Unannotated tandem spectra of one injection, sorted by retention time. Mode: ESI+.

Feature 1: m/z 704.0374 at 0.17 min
644.0118 -> 1.00
645.0122 -> 0.18
602.0233 -> 0.06

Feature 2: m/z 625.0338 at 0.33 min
622.0289 -> 1.00
623.0321 -> 0.19
540.0059 -> 0.11
477.9887 -> 0.05
558.0162 -> 0.03
393.9711 -> 0.03

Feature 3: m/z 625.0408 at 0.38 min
622.0289 -> 1.00
623.0319 -> 0.19
540.0062 -> 0.12
477.9893 -> 0.05
558.0174 -> 0.04

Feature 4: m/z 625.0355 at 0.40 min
622.0290 -> 1.00
623.0324 -> 0.18
540.0067 -> 0.12
477.9898 -> 0.05
558.0176 -> 0.04

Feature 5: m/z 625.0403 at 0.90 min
622.0289 -> 1.00
623.0317 -> 0.18
540.0069 -> 0.12
477.9889 -> 0.05
558.0173 -> 0.04

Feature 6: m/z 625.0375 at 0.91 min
622.0290 -> 1.00
623.0318 -> 0.18
540.0057 -> 0.13
477.9904 -> 0.05
558.0168 -> 0.04
393.9711 -> 0.03

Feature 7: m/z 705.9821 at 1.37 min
644.0109 -> 1.00
602.0262 -> 0.18
645.0078 -> 0.16
705.9841 -> 0.12
685.9839 -> 0.05

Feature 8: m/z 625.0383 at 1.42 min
622.0290 -> 1.00
623.0317 -> 0.18
540.0065 -> 0.12
477.9897 -> 0.05
558.0175 -> 0.04
475.9939 -> 0.03

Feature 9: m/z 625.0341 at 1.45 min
622.0288 -> 1.00
623.0317 -> 0.18
540.0059 -> 0.11
477.9901 -> 0.04
558.0165 -> 0.04

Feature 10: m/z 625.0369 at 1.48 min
622.0288 -> 1.00
623.0323 -> 0.19
540.0069 -> 0.11
477.9897 -> 0.04
558.0168 -> 0.04

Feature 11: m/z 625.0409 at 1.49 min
622.0291 -> 1.00
623.0320 -> 0.18
540.0071 -> 0.12
477.9889 -> 0.05
558.0168 -> 0.04

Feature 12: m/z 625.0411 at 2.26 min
622.0291 -> 1.00
623.0318 -> 0.18
540.0062 -> 0.11
477.9897 -> 0.05
558.0162 -> 0.04

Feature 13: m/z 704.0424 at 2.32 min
644.0109 -> 1.00
645.0126 -> 0.16
602.0149 -> 0.07
264.9396 -> 0.05

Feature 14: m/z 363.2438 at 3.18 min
363.2426 -> 1.00
232.1278 -> 0.07

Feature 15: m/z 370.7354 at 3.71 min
89.0607 -> 1.00
133.0852 -> 0.81
177.1112 -> 0.22
124.0813 -> 0.17
80.0552 -> 0.17
73.0297 -> 0.10
87.0439 -> 0.10
146.0934 -> 0.09
102.0683 -> 0.08
111.0734 -> 0.06
155.0972 -> 0.06
117.0903 -> 0.05
134.0883 -> 0.05

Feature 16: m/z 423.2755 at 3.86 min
133.0860 -> 1.00
89.0603 -> 0.54
177.1108 -> 0.45
221.1371 -> 0.15
144.0770 -> 0.14
124.0795 -> 0.10
233.0707 -> 0.09
403.2021 -> 0.09
102.0675 -> 0.06
90.9744 -> 0.06
205.0850 -> 0.06
155.0970 -> 0.05
271.1263 -> 0.05
174.0750 -> 0.05

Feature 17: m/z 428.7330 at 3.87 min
428.7307 -> 1.00
133.0852 -> 0.48
89.0597 -> 0.36
177.1117 -> 0.15
134.0889 -> 0.13

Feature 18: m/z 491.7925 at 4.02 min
133.0848 -> 1.00
89.0601 -> 0.89
177.1125 -> 0.49
124.0824 -> 0.25
489.2496 -> 0.24
144.0744 -> 0.23
131.0721 -> 0.21

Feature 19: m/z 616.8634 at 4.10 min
540.0070 -> 1.00
558.0164 -> 0.40
477.9901 -> 0.36
133.0861 -> 0.31
89.0606 -> 0.27
393.9704 -> 0.26
455.9886 -> 0.18
475.9949 -> 0.14
177.1136 -> 0.14
413.9740 -> 0.12
415.9721 -> 0.11
437.2393 -> 0.10
525.2925 -> 0.10
481.2614 -> 0.10
331.9557 -> 0.10
373.9649 -> 0.08
353.9622 -> 0.08
351.9611 -> 0.08
457.9908 -> 0.07
613.3474 -> 0.07
537.2832 -> 0.06
305.1539 -> 0.06

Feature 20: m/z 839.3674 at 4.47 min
431.1780 -> 1.00
432.1821 -> 0.18
839.3659 -> 0.12
433.1830 -> 0.04

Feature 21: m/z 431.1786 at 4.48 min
431.1778 -> 1.00
124.9380 -> 0.16
287.0622 -> 0.13
185.1144 -> 0.05
288.0708 -> 0.01
89.0607 -> 0.01
243.1006 -> 0.01
186.1170 -> 0.01
142.9516 -> 0.01
305.0744 -> 0.01

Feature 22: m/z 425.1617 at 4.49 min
425.1623 -> 1.00
299.0587 -> 0.25
325.0726 -> 0.14
281.0480 -> 0.10
317.0693 -> 0.05
180.9541 -> 0.05
162.9464 -> 0.05
300.0609 -> 0.04
242.9930 -> 0.03
193.0733 -> 0.03
216.9796 -> 0.03
136.9312 -> 0.03
381.1373 -> 0.03

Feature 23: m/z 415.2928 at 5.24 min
415.2925 -> 1.00
415.2019 -> 0.33

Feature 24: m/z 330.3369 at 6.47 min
330.3399 -> 1.00
312.3247 -> 0.14
106.0844 -> 0.06
102.0893 -> 0.05

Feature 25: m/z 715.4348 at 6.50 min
715.4344 -> 1.00
307.2632 -> 0.12
158.9670 -> 0.05
89.0585 -> 0.05
691.0764 -> 0.04
703.5031 -> 0.04
308.2623 -> 0.03

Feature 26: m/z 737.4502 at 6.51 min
737.4476 -> 1.00
307.2633 -> 0.21
308.2617 -> 0.07
734.4431 -> 0.06
133.0851 -> 0.04
569.3217 -> 0.04
262.9146 -> 0.04
581.3064 -> 0.03
734.9385 -> 0.03
690.4067 -> 0.03
89.0642 -> 0.03
671.4048 -> 0.03

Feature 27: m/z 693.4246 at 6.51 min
693.4213 -> 1.00
690.4070 -> 0.22
307.2635 -> 0.21
690.0700 -> 0.12
226.9514 -> 0.11
690.7385 -> 0.11
691.0832 -> 0.10
646.0417 -> 0.09
691.4260 -> 0.09
133.0838 -> 0.06
646.3919 -> 0.06
308.2685 -> 0.05

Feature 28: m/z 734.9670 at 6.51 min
307.2637 -> 1.00
308.2672 -> 0.25
133.0832 -> 0.23
89.0600 -> 0.19
177.1115 -> 0.16
226.9518 -> 0.11
119.0863 -> 0.09

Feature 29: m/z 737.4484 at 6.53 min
737.4467 -> 1.00
307.2630 -> 0.26
133.0851 -> 0.07
734.4394 -> 0.06
89.0590 -> 0.05
308.2720 -> 0.04
158.9626 -> 0.03
163.1460 -> 0.03
625.3358 -> 0.03
735.4290 -> 0.03
200.9475 -> 0.03
90.9768 -> 0.02
262.9231 -> 0.02
351.2904 -> 0.02
734.7650 -> 0.02
226.9514 -> 0.02

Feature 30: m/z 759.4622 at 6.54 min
759.4589 -> 1.00
307.2623 -> 0.24
133.0860 -> 0.08
140.0691 -> 0.08
308.2661 -> 0.06
226.9524 -> 0.05
89.0607 -> 0.03
216.9245 -> 0.03
128.9516 -> 0.03
288.9210 -> 0.03
756.4526 -> 0.02

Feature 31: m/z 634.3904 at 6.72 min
634.3892 -> 1.00
307.2630 -> 0.16
226.9501 -> 0.05
133.0853 -> 0.04
109.1028 -> 0.03
177.1129 -> 0.03
308.2672 -> 0.03
123.1162 -> 0.02
121.1019 -> 0.02
166.0894 -> 0.02
613.3302 -> 0.01

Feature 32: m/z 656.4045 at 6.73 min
656.4053 -> 1.00
307.2654 -> 0.17
590.8750 -> 0.12
177.1102 -> 0.06
128.9509 -> 0.05

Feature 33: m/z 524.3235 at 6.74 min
524.3239 -> 1.00
307.2621 -> 0.23
308.2670 -> 0.04
109.1031 -> 0.03
262.9232 -> 0.03
136.1256 -> 0.03
91.0533 -> 0.02
95.0860 -> 0.02
121.1028 -> 0.02
161.1291 -> 0.02
133.0962 -> 0.02

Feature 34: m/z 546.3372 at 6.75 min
546.3379 -> 1.00
307.2649 -> 0.16
308.2668 -> 0.09
93.0705 -> 0.04
95.0875 -> 0.04
177.1105 -> 0.04
133.0865 -> 0.03
481.2618 -> 0.03
371.1639 -> 0.02
137.1326 -> 0.02
216.9216 -> 0.02
263.2343 -> 0.02

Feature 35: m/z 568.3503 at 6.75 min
568.3517 -> 1.00
307.2662 -> 0.09
371.1582 -> 0.09
128.9537 -> 0.07
308.2707 -> 0.04
158.9654 -> 0.03
226.9452 -> 0.03

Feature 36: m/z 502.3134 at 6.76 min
502.3115 -> 1.00
307.2576 -> 0.13
95.0876 -> 0.06
89.0634 -> 0.06

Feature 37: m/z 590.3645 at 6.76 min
590.3626 -> 1.00
262.9220 -> 0.10
308.2616 -> 0.07
307.2601 -> 0.07

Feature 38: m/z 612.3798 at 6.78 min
612.3754 -> 1.00
307.2646 -> 0.12
133.0853 -> 0.05
226.9532 -> 0.05
308.2681 -> 0.05
200.9516 -> 0.04
609.8595 -> 0.04
91.0558 -> 0.04
166.0887 -> 0.04

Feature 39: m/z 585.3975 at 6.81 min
585.3961 -> 1.00
307.2624 -> 0.04
558.0132 -> 0.04
128.9548 -> 0.04

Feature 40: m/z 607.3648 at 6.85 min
607.3661 -> 1.00
227.2000 -> 0.33
200.9535 -> 0.14
228.2039 -> 0.07
133.0876 -> 0.04
333.1919 -> 0.04
216.9225 -> 0.03
307.2692 -> 0.03
206.8955 -> 0.03

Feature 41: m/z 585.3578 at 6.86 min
585.3531 -> 1.00
227.2001 -> 0.33
228.2016 -> 0.07
133.0834 -> 0.03
262.9268 -> 0.03
194.9352 -> 0.02
206.8938 -> 0.02
89.0623 -> 0.02

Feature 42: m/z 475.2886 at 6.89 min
475.2872 -> 1.00
227.2002 -> 0.52
228.2049 -> 0.10
89.0603 -> 0.02

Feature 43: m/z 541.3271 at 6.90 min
541.3265 -> 1.00
227.2014 -> 0.22
475.2856 -> 0.13
475.7868 -> 0.09
80.9482 -> 0.08
200.9506 -> 0.06
228.2006 -> 0.06
133.0849 -> 0.06
89.0600 -> 0.06
216.9196 -> 0.05
476.2896 -> 0.04
177.1145 -> 0.04
90.9764 -> 0.04
431.2567 -> 0.04

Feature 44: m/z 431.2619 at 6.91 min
431.2617 -> 1.00
227.1998 -> 0.71
228.2045 -> 0.11
89.0590 -> 0.04
196.0856 -> 0.04
174.0740 -> 0.03
429.3180 -> 0.03
428.2536 -> 0.03
133.0844 -> 0.03
428.7517 -> 0.03
183.1727 -> 0.02

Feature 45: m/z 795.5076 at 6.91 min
795.5074 -> 1.00
227.2008 -> 0.02
228.2041 -> 0.01

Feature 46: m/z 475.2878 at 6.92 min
475.2863 -> 1.00
227.2004 -> 0.58
228.2004 -> 0.11
200.9505 -> 0.04
473.3395 -> 0.04
289.1652 -> 0.04

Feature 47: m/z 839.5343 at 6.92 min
839.5334 -> 1.00
227.2009 -> 0.03
707.4550 -> 0.02
228.2033 -> 0.02
708.4589 -> 0.01

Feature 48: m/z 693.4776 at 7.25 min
693.4761 -> 1.00
437.1901 -> 0.07
226.9533 -> 0.06
216.9253 -> 0.03
438.1946 -> 0.03
158.9598 -> 0.03
128.9520 -> 0.03
200.9526 -> 0.03
80.9490 -> 0.02
294.9427 -> 0.02
288.9225 -> 0.02
352.8999 -> 0.02

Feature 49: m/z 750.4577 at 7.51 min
750.4558 -> 1.00
216.9226 -> 0.18
226.9520 -> 0.10
307.2667 -> 0.08
352.8990 -> 0.04
140.0692 -> 0.04

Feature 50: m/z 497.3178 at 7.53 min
497.3193 -> 1.00
103.0761 -> 0.12
158.9629 -> 0.09
226.9486 -> 0.07
147.0998 -> 0.05

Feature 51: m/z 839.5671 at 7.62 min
839.5718 -> 1.00
226.9530 -> 0.16
158.9649 -> 0.05
362.9292 -> 0.05
430.9049 -> 0.04
200.9523 -> 0.04
294.9415 -> 0.03

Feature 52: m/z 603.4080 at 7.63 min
603.4089 -> 1.00
200.9533 -> 0.12
600.4125 -> 0.07
90.9736 -> 0.06
314.3517 -> 0.05

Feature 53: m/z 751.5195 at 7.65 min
751.5184 -> 1.00
226.9490 -> 0.01

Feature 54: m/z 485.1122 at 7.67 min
485.1107 -> 1.00
311.2907 -> 0.03

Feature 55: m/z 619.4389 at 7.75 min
619.4395 -> 1.00
540.0058 -> 0.32
477.9901 -> 0.12
558.0168 -> 0.09
455.9871 -> 0.08
393.9727 -> 0.07
475.9950 -> 0.05
413.9777 -> 0.05
415.9720 -> 0.03
541.0086 -> 0.03
351.9602 -> 0.03
331.9524 -> 0.02
457.9803 -> 0.02
289.9443 -> 0.02
125.9921 -> 0.02
373.9666 -> 0.02
395.9661 -> 0.02
269.9387 -> 0.01
478.9877 -> 0.01
292.9262 -> 0.01
291.9404 -> 0.01
287.9462 -> 0.01

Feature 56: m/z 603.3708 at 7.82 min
603.3716 -> 1.00
80.9489 -> 0.05
216.9223 -> 0.04
200.9541 -> 0.04
307.2633 -> 0.04
90.9768 -> 0.03
264.9321 -> 0.03

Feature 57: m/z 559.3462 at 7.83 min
559.3459 -> 1.00
226.9498 -> 0.03
158.9626 -> 0.03
307.2656 -> 0.02
216.9227 -> 0.02

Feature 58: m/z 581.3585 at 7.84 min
581.3582 -> 1.00
242.9369 -> 0.05

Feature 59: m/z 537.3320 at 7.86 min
537.3303 -> 1.00
307.2615 -> 0.07
200.9513 -> 0.04
90.9762 -> 0.03
128.9520 -> 0.03
238.9389 -> 0.03

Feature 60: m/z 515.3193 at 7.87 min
515.3192 -> 1.00
128.9540 -> 0.03
307.2610 -> 0.03
283.2620 -> 0.03

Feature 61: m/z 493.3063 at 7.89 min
493.3053 -> 1.00
307.2676 -> 0.09

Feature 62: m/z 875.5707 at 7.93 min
875.5709 -> 1.00
309.7439 -> 0.01
200.9507 -> 0.01
308.2676 -> 0.01
226.9513 -> 0.01
307.2610 -> 0.01
304.2587 -> 0.01
336.9283 -> 0.01
339.2032 -> 0.01

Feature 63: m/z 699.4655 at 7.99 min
699.4651 -> 1.00
226.9517 -> 0.02
158.9643 -> 0.01
419.2254 -> 0.01
216.9240 -> 0.01

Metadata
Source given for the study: Marine Sediment
MS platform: impact
Study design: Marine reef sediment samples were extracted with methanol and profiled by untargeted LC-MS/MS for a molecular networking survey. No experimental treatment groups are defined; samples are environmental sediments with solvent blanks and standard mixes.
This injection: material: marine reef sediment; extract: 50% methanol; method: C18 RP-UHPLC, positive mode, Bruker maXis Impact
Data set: SEED Sediment Samples Dec 2018
Repository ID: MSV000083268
